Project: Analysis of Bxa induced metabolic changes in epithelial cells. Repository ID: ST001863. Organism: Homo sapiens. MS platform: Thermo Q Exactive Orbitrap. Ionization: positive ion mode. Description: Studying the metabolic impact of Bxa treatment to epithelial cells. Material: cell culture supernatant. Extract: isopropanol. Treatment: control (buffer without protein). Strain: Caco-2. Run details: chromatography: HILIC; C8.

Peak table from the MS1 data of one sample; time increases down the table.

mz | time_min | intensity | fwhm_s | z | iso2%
370.041 | 6.04 | 2.6e4 | 10 | - | -
533.298 | 6.04 | 2.3e4 | 2 | 1 | -
336.217 | 6.05 | 4.7e4 | 3 | 1 | -
200.201 | 6.05 | 3.5e4 | 5 | - | -
551.017 | 6.05 | 2.9e4 | 5 | - | -
288.299 | 6.05 | 6.4e4 | 3 | 1 | -
141.959 | 6.06 | 1.9e5 | 3 | - | -
288.282 | 6.06 | 6.6e4 | 2 | - | -
180.102 | 6.06 | 2.1e4 | 4 | - | -
202.216 | 6.07 | 2.0e4 | 4 | - | -
188.152 | 6.07 | 2.5e4 | 4 | - | -
288.280 | 6.08 | 6.1e4 | 5 | - | -
288.300 | 6.08 | 5.5e4 | 2 | 1 | -
601.440 | 6.08 | 3.4e4 | 4 | 2 | -
486.307 | 6.08 | 2.3e4 | 5 | 1 | -
426.213 | 6.09 | 6.5e4 | 4 | - | -
202.180 | 6.09 | 5.6e4 | 5 | 1 | -
494.812 | 6.09 | 8.6e4 | 2 | - | -
303.884 | 6.09 | 7.2e4 | 2 | - | -
174.185 | 6.09 | 4.1e4 | 4 | - | -
471.796 | 6.09 | 3.1e4 | 2 | - | -
325.113 | 6.10 | 2.4e4 | 8 | - | -
453.786 | 6.10 | 2.0e4 | 3 | - | -
328.321 | 6.10 | 3.5e4 | 3 | 1 | -
312.196 | 6.11 | 4.9e4 | 3 | 1 | -
239.129 | 6.11 | 4.2e4 | 4 | 1 | -
288.300 | 6.11 | 2.9e4 | 8 | - | -
397.081 | 6.12 | 6.9e4 | 23 | - | -
425.178 | 6.12 | 2.2e4 | 4 | - | -
637.469 | 6.13 | 8.3e4 | 3 | 2 | -
477.171 | 6.14 | 4.7e4 | 3 | 1 | -
432.281 | 6.14 | 1.7e5 | 5 | 1 | 4
558.307 | 6.14 | 4.5e4 | 4 | 1 | -
251.083 | 6.14 | 2.9e4 | 4 | - | -
485.200 | 6.15 | 4.6e4 | 3 | 1 | -
437.236 | 6.15 | 2.5e4 | 4 | - | -
303.884 | 6.15 | 1.8e5 | 1 | - | -
182.985 | 6.15 | 1.0e5 | 1 | - | -
408.788 | 6.15 | 8.7e4 | 2 | - | -
471.796 | 6.15 | 7.2e4 | 2 | - | -
113.964 | 6.15 | 6.8e4 | 1 | - | -
184.986 | 6.15 | 6.2e4 | 2 | - | -
453.786 | 6.15 | 5.1e4 | 2 | - | -
258.109 | 6.15 | 4.5e4 | 3 | 1 | -
139.988 | 6.15 | 4.2e4 | 1 | - | -
492.817 | 6.15 | 4.2e4 | 2 | - | -
159.969 | 6.15 | 3.7e4 | 2 | - | -
172.956 | 6.15 | 3.6e4 | 2 | - | -
140.962 | 6.15 | 3.4e4 | 2 | - | -
158.961 | 6.15 | 3.1e4 | 3 | - | -
203.139 | 6.15 | 2.8e4 | 5 | - | -
143.959 | 6.15 | 2.4e4 | 2 | - | -
299.889 | 6.15 | 2.2e4 | 4 | - | -
128.951 | 6.15 | 2.1e4 | 2 | - | -
140.996 | 6.15 | 2.0e4 | 2 | - | -
447.055 | 6.15 | 2.0e4 | 16 | - | -
265.112 | 6.16 | 3.0e4 | 4 | - | -
126.066 | 6.16 | 2.9e4 | 3 | - | -
196.170 | 6.17 | 2.0e5 | 11 | - | -
375.099 | 6.17 | 1.8e5 | 20 | - | -
223.108 | 6.17 | 2.0e4 | 3 | - | -
341.223 | 6.17 | 3.3e4 | 3 | - | -
216.196 | 6.18 | 6.4e4 | 4 | 1 | -
358.192 | 6.18 | 2.5e4 | 4 | 1 | -
316.285 | 6.18 | 4.3e4 | 6 | 1 | -
420.276 | 6.18 | 3.0e4 | 3 | 1 | -
186.981 | 6.18 | 2.8e4 | 3 | - | -
302.269 | 6.18 | 2.8e4 | 49 | - | -
291.116 | 6.18 | 2.3e4 | 3 | - | -
275.110 | 6.19 | 2.2e4 | 13 | - | -
355.113 | 6.19 | 9.5e4 | 20 | 1 | -
522.096 | 6.19 | 2.5e4 | 5 | - | -
494.812 | 6.20 | 2.0e5 | 1 | 1 | -
124.087 | 6.20 | 1.2e5 | 39 | - | -
453.786 | 6.20 | 3.9e4 | 1 | - | -
623.453 | 6.21 | 5.0e4 | 3 | 2 | -
372.207 | 6.21 | 3.2e4 | 3 | 1 | -
355.123 | 6.21 | 3.2e4 | 19 | - | -
148.004 | 6.21 | 3.1e4 | 4 | - | -
160.043 | 6.21 | 2.8e4 | 22 | - | -
288.281 | 6.21 | 1.9e4 | 11 | - | -
169.986 | 6.21 | 8.3e4 | 5 | - | -
150.058 | 6.21 | 4.5e4 | 4 | - | -
318.149 | 6.21 | 3.1e4 | 3 | 1 | -
316.983 | 6.21 | 2.3e4 | 4 | - | -
86.060 | 6.21 | 2.2e4 | 4 | - | -
198.087 | 6.22 | 1.5e5 | 2 | - | -
398.994 | 6.22 | 4.3e4 | 9 | - | -
456.885 | 6.22 | 3.0e4 | 6 | - | -
512.103 | 6.22 | 2.6e4 | 4 | - | -
367.202 | 6.22 | 2.1e4 | 3 | - | -
369.384 | 6.23 | 1.3e5 | 3 | 1 | -
494.812 | 6.23 | 1.2e5 | 1 | - | -
303.884 | 6.23 | 1.1e5 | 1 | - | -
471.796 | 6.23 | 4.7e4 | 1 | - | -
105.954 | 6.23 | 3.4e4 | 6 | - | -
233.915 | 6.23 | 3.2e4 | 5 | - | -
400.993 | 6.23 | 1.9e4 | 9 | - | -
123.964 | 6.23 | 1.7e5 | 7 | - | -
659.482 | 6.23 | 9.1e4 | 4 | 2 | -
103.956 | 6.23 | 7.5e4 | 5 | - | -
139.988 | 6.23 | 3.3e4 | 1 | - | -
458.883 | 6.23 | 2.7e4 | 5 | - | -
327.207 | 6.24 | 5.6e4 | 4 | 1 | -
187.999 | 6.24 | 4.7e4 | 7 | - | -
235.913 | 6.24 | 3.3e4 | 5 | - | -
189.997 | 6.24 | 1.9e4 | 9 | - | -
144.081 | 6.25 | 7.4e4 | 4 | 1 | -
147.984 | 6.25 | 4.4e4 | 6 | - | -
376.102 | 6.25 | 3.0e4 | 19 | - | -
360.150 | 6.25 | 4.2e4 | 12 | - | -
357.968 | 6.25 | 3.7e4 | 13 | - | -
303.884 | 6.26 | 1.6e5 | 1 | - | -
494.812 | 6.26 | 1.5e5 | 1 | - | -
453.786 | 6.26 | 3.2e4 | 2 | - | -
471.796 | 6.27 | 5.3e4 | 2 | - | -
249.135 | 6.27 | 3.3e4 | 4 | - | -
254.949 | 6.27 | 2.7e4 | 2 | - | -
186.981 | 6.27 | 2.5e4 | 2 | - | -
126.066 | 6.27 | 2.4e4 | 3 | - | -
492.817 | 6.27 | 2.4e4 | 2 | - | -
301.889 | 6.27 | 2.2e4 | 2 | - | -
264.096 | 6.27 | 2.6e4 | 3 | - | -
423.064 | 6.28 | 3.8e4 | 6 | - | -
250.080 | 6.28 | 2.8e4 | 7 | - | -
296.186 | 6.28 | 2.2e4 | 17 | - | -
366.109 | 6.29 | 4.9e4 | 6 | - | -
286.238 | 6.29 | 2.3e4 | 8 | - | -
205.068 | 6.29 | 1.8e5 | 4 | 1 | -
330.166 | 6.29 | 4.1e4 | 5 | 1 | -
235.079 | 6.29 | 3.3e4 | 7 | - | -
369.218 | 6.29 | 2.7e4 | 3 | 1 | -
150.128 | 6.29 | 2.2e4 | 4 | - | -
421.233 | 6.29 | 2.1e4 | 8 | - | -
250.178 | 6.30 | 4.9e4 | 10 | 1 | -
259.202 | 6.30 | 2.9e4 | 3 | - | -
383.116 | 6.31 | 3.6e4 | 5 | 1 | -
303.884 | 6.31 | 1.3e5 | 2 | - | -
275.009 | 6.31 | 9.2e4 | 2 | 1 | -
494.812 | 6.31 | 8.6e4 | 1 | - | -
184.986 | 6.31 | 4.4e4 | 2 | - | -
140.143 | 6.31 | 4.2e4 | 4 | - | -
645.466 | 6.31 | 4.2e4 | 3 | 2 | -
158.961 | 6.31 | 3.7e4 | 2 | - | -
523.855 | 6.31 | 2.8e4 | 19 | - | -
279.988 | 6.31 | 2.4e4 | 4 | - | -
186.956 | 6.31 | 2.1e4 | 2 | - | -
141.959 | 6.32 | 6.8e4 | 2 | - | -
444.223 | 6.32 | 3.0e4 | 4 | 1 | -
198.149 | 6.32 | 2.8e4 | 25 | - | -
139.988 | 6.32 | 2.7e4 | 3 | - | -
113.964 | 6.32 | 2.2e4 | 2 | - | -
205.068 | 6.33 | 1.6e5 | 3 | - | -
438.298 | 6.33 | 3.4e4 | 3 | 1 | -
134.032 | 6.33 | 2.9e4 | 3 | - | -
265.130 | 6.33 | 2.4e4 | 4 | - | -
553.460 | 6.33 | 1.9e4 | 6 | 1 | -
105.070 | 6.33 | 1.5e5 | 4 | 1 | -
500.839 | 6.34 | 2.3e4 | 19 | - | -
203.081 | 6.34 | 1.1e5 | 80 | - | -
681.495 | 6.34 | 8.9e4 | 4 | 2 | -
245.075 | 6.34 | 3.4e4 | 3 | - | -
355.202 | 6.35 | 3.8e4 | 3 | 1 | -
125.986 | 6.35 | 2.8e4 | 33 | - | -
74.096 | 6.35 | 9.4e4 | 18 | - | -
419.063 | 6.35 | 3.5e4 | 14 | 1 | -
165.113 | 6.36 | 5.5e4 | 21 | 1 | -
158.027 | 6.37 | 9.6e4 | 24 | 1 | -
83.060 | 6.37 | 3.6e4 | 17 | - | -
284.165 | 6.37 | 4.4e4 | 3 | 1 | -
482.325 | 6.37 | 2.7e4 | 3 | 1 | -
160.076 | 6.38 | 4.0e4 | 4 | - | -
146.081 | 6.38 | 2.6e4 | 32 | - | -
236.939 | 6.39 | 1.4e5 | 13 | - | -
303.884 | 6.39 | 1.3e5 | 3 | - | -
208.944 | 6.39 | 2.1e4 | 3 | - | -
494.812 | 6.39 | 7.7e4 | 2 | - | -
476.307 | 6.40 | 1.6e5 | 4 | 1 | 4
140.962 | 6.40 | 2.3e4 | 2 | - | -
203.081 | 6.41 | 1.1e5 | 3 | - | -
199.108 | 6.41 | 2.8e4 | 23 | - | -
481.262 | 6.41 | 2.3e4 | 4 | - | -
288.254 | 6.41 | 3.2e4 | 5 | 1 | -
123.100 | 6.41 | 2.3e4 | 19 | - | -
287.244 | 6.42 | 2.3e4 | 3 | - | -
214.144 | 6.42 | 2.2e4 | 25 | - | -
296.046 | 6.42 | 6.5e4 | 17 | - | -
667.479 | 6.42 | 4.0e4 | 4 | 2 | -
231.116 | 6.43 | 1.9e4 | 31 | - | -
138.091 | 6.43 | 4.2e4 | 6 | 1 | -
170.077 | 6.43 | 2.9e4 | 4 | - | -
74.096 | 6.44 | 1.2e5 | 8 | - | -
170.077 | 6.45 | 2.7e4 | 2 | - | -
703.508 | 6.45 | 7.3e4 | 3 | 2 | -
132.102 | 6.45 | 6.1e4 | 38 | - | -
444.223 | 6.45 | 2.4e4 | 4 | 1 | -
385.379 | 6.46 | 7.7e4 | 3 | 1 | -
210.135 | 6.46 | 3.4e4 | 4 | - | -
170.085 | 6.46 | 2.1e4 | 6 | - | -
157.097 | 6.47 | 4.1e4 | 17 | - | -
203.081 | 6.49 | 1.1e5 | 3 | - | -
229.155 | 6.49 | 2.2e4 | 18 | - | -
170.085 | 6.49 | 3.7e4 | 11 | - | -
163.133 | 6.50 | 1.1e5 | 29 | - | -
504.296 | 6.50 | 3.1e4 | 3 | 1 | -
185.115 | 6.50 | 2.0e4 | 18 | - | -
141.959 | 6.50 | 8.7e4 | 1 | - | -
494.812 | 6.50 | 5.0e4 | 5 | - | -
182.985 | 6.50 | 4.1e4 | 1 | - | -
299.890 | 6.51 | 2.1e4 | 6 | - | -
471.796 | 6.51 | 2.0e4 | 4 | - | -
128.107 | 6.52 | 3.1e4 | 50 | - | -
689.492 | 6.52 | 3.0e4 | 3 | 2 | -
303.884 | 6.53 | 8.2e4 | 7 | - | -
171.149 | 6.53 | 7.7e4 | 27 | 1 | -
74.096 | 6.53 | 1.4e5 | 7 | - | -
156.138 | 6.53 | 4.2e4 | 6 | - | -
100.112 | 6.53 | 3.1e4 | 6 | - | -
348.138 | 6.53 | 2.8e4 | 3 | 1 | -
313.882 | 6.53 | 2.7e4 | 14 | - | -
101.071 | 6.54 | 5.3e4 | 12 | - | -
170.077 | 6.54 | 5.0e4 | 6 | - | -
172.085 | 6.54 | 4.1e4 | 12 | - | -
725.521 | 6.55 | 3.9e4 | 4 | 2 | -
134.060 | 6.56 | 7.6e4 | 12 | 1 | -
171.078 | 6.57 | 2.0e4 | 23 | - | -
792.590 | 6.57 | 7.5e4 | 4 | - | -
790.575 | 6.58 | 6.8e4 | 3 | 1 | -
794.606 | 6.58 | 4.8e4 | 7 | 1 | -
217.015 | 6.58 | 2.2e4 | 6 | - | -
289.047 | 6.59 | 1.7e5 | 4 | 1 | 37
793.594 | 6.59 | 3.7e4 | 4 | - | -
766.575 | 6.61 | 7.1e4 | 3 | 1 | 13
228.122 | 6.61 | 5.7e4 | 3 | 1 | -
283.140 | 6.61 | 2.9e4 | 4 | 1 | -
115.063 | 6.61 | 1.6e5 | 4 | 1 | -
90.066 | 6.61 | 3.0e4 | 4 | - | -
90.067 | 6.61 | 2.3e4 | 4 | - | -
520.333 | 6.62 | 5.4e4 | 5 | 1 | -
362.120 | 6.62 | 1.9e4 | 2 | - | -
140.143 | 6.64 | 1.8e5 | 1 | - | -
796.585 | 6.64 | 4.6e4 | 4 | 1 | -
157.076 | 6.64 | 8.9e4 | 2 | - | -
770.606 | 6.64 | 2.2e4 | 4 | 1 | -
118.065 | 6.65 | 7.4e4 | 4 | 1 | -
159.092 | 6.65 | 1.9e5 | 4 | 1 | -
146.060 | 6.65 | 1.9e5 | 3 | 1 | -
409.188 | 6.65 | 8.7e4 | 2 | 1 | -
144.081 | 6.65 | 6.5e4 | 3 | 1 | -
475.133 | 6.65 | 6.5e4 | 4 | - | -
431.169 | 6.65 | 5.4e4 | 2 | 1 | -
206.094 | 6.65 | 5.1e4 | 3 | 1 | -
132.081 | 6.65 | 4.3e4 | 3 | 1 | -
243.053 | 6.65 | 3.8e4 | 2 | - | -
701.205 | 6.65 | 3.3e4 | 3 | 1 | -
170.061 | 6.65 | 3.2e4 | 3 | - | -
796.621 | 6.65 | 2.8e4 | 5 | 1 | -
160.076 | 6.65 | 2.7e4 | 3 | - | -
130.065 | 6.65 | 2.4e4 | 4 | - | -
158.060 | 6.65 | 2.2e4 | 3 | - | -
221.092 | 6.66 | 4.6e4 | 4 | 1 | -
186.087 | 6.66 | 3.9e4 | 4 | - | -
679.223 | 6.66 | 3.0e4 | 3 | 1 | -
146.092 | 6.66 | 1.8e5 | 2 | - | -
768.591 | 6.66 | 4.9e4 | 3 | 1 | -
798.601 | 6.66 | 3.9e4 | 3 | 1 | -
780.553 | 6.66 | 2.4e4 | 7 | - | -
145.076 | 6.67 | 2.5e4 | 4 | - | -
744.591 | 6.68 | 1.4e5 | 3 | 1 | -
209.092 | 6.68 | 6.9e4 | 1 | - | -
87.624 | 6.68 | 4.6e4 | 3 | - | -
158.084 | 6.68 | 2.3e4 | 3 | - | -
87.400 | 6.69 | 2.3e4 | 3 | - | -
87.735 | 6.69 | 2.3e4 | 3 | - | -
74.096 | 6.69 | 1.2e5 | 5 | - | -
144.982 | 6.70 | 1.5e5 | 4 | - | -
122.096 | 6.70 | 1.1e5 | 9 | - | -
197.128 | 6.70 | 3.1e4 | 3 | - | -
250.178 | 6.70 | 2.4e4 | 7 | - | -
192.065 | 6.70 | 9.8e4 | 2 | 1 | -
134.060 | 6.70 | 6.5e4 | 9 | - | -
172.133 | 6.70 | 4.9e4 | 9 | - | -
170.085 | 6.70 | 4.5e4 | 7 | - | -
772.622 | 6.70 | 2.3e4 | 4 | 1 | -
772.585 | 6.71 | 6.5e4 | 4 | 1 | -
84.509 | 6.72 | 9.6e4 | 3 | - | -
716.559 | 6.72 | 2.4e4 | 3 | 1 | -
192.065 | 6.72 | 1.1e5 | 2 | 1 | -
718.575 | 6.72 | 8.1e4 | 4 | 1 | -
146.980 | 6.72 | 6.9e4 | 6 | - | -
170.077 | 6.72 | 4.3e4 | 7 | - | -
84.621 | 6.72 | 4.2e4 | 3 | - | -
325.053 | 6.72 | 4.1e4 | 12 | - | -
360.150 | 6.72 | 3.4e4 | 6 | 1 | -
84.622 | 6.72 | 2.8e4 | 3 | - | -
84.510 | 6.73 | 9.6e4 | 3 | - | -
253.056 | 6.73 | 2.9e4 | 4 | - | -
303.071 | 6.73 | 1.5e5 | 9 | - | -
746.570 | 6.74 | 1.6e5 | 3 | 1 | -
763.604 | 6.74 | 9.7e4 | 3 | 1 | 6
296.046 | 6.74 | 8.1e4 | 8 | - | -
746.606 | 6.75 | 2.0e5 | 3 | 1 | 10
203.081 | 6.75 | 1.0e5 | 10 | - | -
117.066 | 6.75 | 7.3e4 | 4 | - | -
170.078 | 6.75 | 3.3e4 | 6 | - | -
353.936 | 6.75 | 2.8e4 | 8 | - | -
144.982 | 6.76 | 1.8e5 | 4 | 1 | -
748.585 | 6.76 | 5.6e4 | 3 | 1 | 18
165.113 | 6.76 | 2.8e4 | 7 | - | -
304.075 | 6.76 | 2.1e4 | 8 | - | -
170.086 | 6.77 | 3.3e4 | 4 | - | -
730.539 | 6.77 | 2.0e4 | 3 | 1 | -
756.553 | 6.77 | 3.1e4 | 8 | 1 | -
81.619 | 6.77 | 2.0e4 | 3 | - | -
102.128 | 6.78 | 1.4e5 | 9 | 1 | -
146.980 | 6.78 | 7.5e4 | 5 | - | -
226.952 | 6.78 | 6.0e4 | 4 | - | -
171.185 | 6.78 | 5.4e4 | 6 | - | -
121.966 | 6.78 | 2.7e4 | 10 | - | -
424.868 | 6.78 | 2.1e4 | 5 | - | -
74.096 | 6.79 | 1.9e5 | 7 | 1 | -
720.554 | 6.80 | 5.6e4 | 3 | 1 | 10
100.112 | 6.80 | 3.7e4 | 8 | - | -
310.036 | 6.80 | 3.6e4 | 3 | - | -
369.085 | 6.80 | 3.9e4 | 3 | - | -
720.591 | 6.81 | 8.0e4 | 3 | 1 | 10
346.025 | 6.81 | 7.9e4 | 2 | 1 | -
278.038 | 6.81 | 5.3e4 | 7 | 1 | -
301.285 | 6.81 | 4.7e4 | 3 | 1 | -
564.359 | 6.81 | 3.5e4 | 5 | 1 | -
347.035 | 6.82 | 2.2e4 | 12 | - | -
149.060 | 6.82 | 2.0e5 | 1 | - | -
706.539 | 6.82 | 1.3e5 | 3 | 1 | 11
128.131 | 6.82 | 8.1e4 | 1 | - | -
534.192 | 6.82 | 3.5e4 | 5 | - | -
704.523 | 6.82 | 2.4e4 | 3 | 1 | -
728.521 | 6.82 | 2.2e4 | 3 | 1 | -
166.081 | 6.83 | 1.1e5 | 4 | - | -
556.173 | 6.83 | 3.1e4 | 5 | - | -
166.078 | 6.83 | 3.0e4 | 4 | - | -
227.079 | 6.84 | 2.3e4 | 4 | - | -
146.117 | 6.84 | 2.3e4 | 4 | - | -
692.559 | 6.84 | 2.0e4 | 4 | 1 | -
365.106 | 6.85 | 4.2e4 | 4 | - | -
371.327 | 6.85 | 3.1e4 | 3 | 1 | -
578.155 | 6.85 | 2.9e4 | 5 | 1 | -
107.049 | 6.85 | 8.2e4 | 3 | 1 | -
167.084 | 6.85 | 4.1e4 | 6 | - | -
677.702 | 6.85 | 3.9e4 | 3 | 2 | -
571.138 | 6.85 | 2.2e4 | 3 | 1 | -
93.070 | 6.85 | 2.0e4 | 3 | - | -
118.065 | 6.86 | 1.9e5 | 2 | 1 | 4
465.099 | 6.86 | 1.8e5 | 5 | 1 | 3
771.233 | 6.86 | 1.0e5 | 4 | 1 | 10
562.190 | 6.86 | 6.6e4 | 4 | 1 | -
229.097 | 6.86 | 6.0e4 | 3 | 1 | -
652.160 | 6.86 | 3.8e4 | 5 | - | -
167.085 | 6.86 | 3.4e4 | 3 | - | -
642.131 | 6.86 | 2.9e4 | 5 | 1 | -
165.423 | 6.86 | 2.1e4 | 3 | - | -
353.148 | 6.86 | 2.1e4 | 3 | - | -
166.753 | 6.86 | 2.0e4 | 4 | - | -
490.642 | 6.86 | 2.0e4 | 1 | - | -
173.452 | 6.86 | 2.0e4 | 3 | - | -
148.076 | 6.86 | 2.0e4 | 3 | - | -
127.125 | 6.87 | 1.3e5 | 3 | 1 | -
369.113 | 6.87 | 2.0e4 | 5 | 1 | -
681.727 | 6.87 | 2.0e4 | 3 | - | -
405.162 | 6.87 | 7.6e4 | 4 | 1 | -
592.222 | 6.87 | 5.6e4 | 3 | 1 | -
776.580 | 6.87 | 3.5e4 | 3 | 1 | 13
196.118 | 6.87 | 2.6e4 | 3 | - | -
779.283 | 6.87 | 2.6e4 | 3 | 1 | -
218.100 | 6.88 | 9.9e4 | 4 | 1 | -
473.149 | 6.89 | 2.8e4 | 4 | 1 | -
188.071 | 6.90 | 3.1e4 | 4 | - | -
600.167 | 6.90 | 2.1e4 | 2 | - | -
183.084 | 6.91 | 1.4e5 | 1 | - | -
413.106 | 6.91 | 1.3e5 | 2 | 1 | -
481.094 | 6.91 | 6.8e4 | 2 | 1 | -
123.044 | 6.91 | 6.1e4 | 1 | - | -
362.020 | 6.91 | 4.0e4 | 2 | - | -
136.048 | 6.91 | 3.4e4 | 6 | - | -
616.162 | 6.91 | 3.4e4 | 2 | 1 | -
481.176 | 6.91 | 2.1e4 | 3 | 1 | -
134.060 | 6.92 | 5.5e4 | 3 | - | -
250.165 | 6.92 | 2.8e4 | 7 | 1 | -
119.049 | 6.93 | 1.6e5 | 1 | - | -
314.181 | 6.93 | 2.2e4 | 5 | - | -
102.128 | 6.93 | 1.1e5 | 4 | - | -
130.097 | 6.93 | 7.9e4 | 5 | 1 | -
101.071 | 6.93 | 3.9e4 | 8 | - | -
319.137 | 6.93 | 1.9e4 | 4 | - | -
183.078 | 6.94 | 3.0e4 | 4 | 1 | -
385.137 | 6.94 | 2.6e4 | 3 | 1 | -
318.191 | 6.95 | 4.4e4 | 5 | 1 | -
406.132 | 6.95 | 4.3e4 | 4 | - | -
91.054 | 6.95 | 6.5e4 | 4 | - | -
95.049 | 6.95 | 4.8e4 | 4 | - | -
160.108 | 6.95 | 1.9e4 | 4 | - | -
